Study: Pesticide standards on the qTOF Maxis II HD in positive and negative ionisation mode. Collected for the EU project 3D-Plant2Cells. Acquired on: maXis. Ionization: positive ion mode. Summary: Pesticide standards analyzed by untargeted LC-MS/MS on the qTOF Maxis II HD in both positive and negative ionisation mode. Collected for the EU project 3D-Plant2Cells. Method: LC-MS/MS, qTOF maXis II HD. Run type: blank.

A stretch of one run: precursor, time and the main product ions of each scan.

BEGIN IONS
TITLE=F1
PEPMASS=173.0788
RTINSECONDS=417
94.0431 5
130.0688 4
133.0804 5
157.0834 9
158.0823 5
173.0796 100
END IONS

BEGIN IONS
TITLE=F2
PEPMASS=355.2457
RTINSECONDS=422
238.9035 1
355.2476 100
END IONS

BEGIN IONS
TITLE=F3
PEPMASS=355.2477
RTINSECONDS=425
91.0622 1
149.0151 1
156.8102 2
157.0679 1
235.1983 1
355.2475 100
END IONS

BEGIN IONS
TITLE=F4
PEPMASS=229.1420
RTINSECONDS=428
77.0055 3
90.0352 4
93.0526 5
95.0074 4
95.0623 18
108.0447 6
118.9672 9
129.0680 4
131.0564 4
148.0883 18
153.0493 11
153.1394 6
154.0561 10
155.0599 5
160.0875 6
167.0639 20
168.0725 9
172.0865 4
201.1517 4
211.1278 53
212.1302 10
229.1413 100
END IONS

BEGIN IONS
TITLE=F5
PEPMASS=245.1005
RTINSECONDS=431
77.0034 4
105.0724 6
115.9645 4
116.9616 4
188.1236 4
229.9010 3
245.1006 100
END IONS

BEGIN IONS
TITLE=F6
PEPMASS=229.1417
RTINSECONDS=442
77.0035 2
80.0496 3
107.0597 6
108.0447 3
116.9733 2
119.9705 5
127.0212 3
130.9621 3
147.9553 3
148.0880 9
153.0503 7
153.1352 4
154.0547 13
167.0656 18
168.0724 8
169.0633 4
174.0929 2
189.1102 10
196.9660 2
211.1239 40
212.1304 8
229.1414 100
END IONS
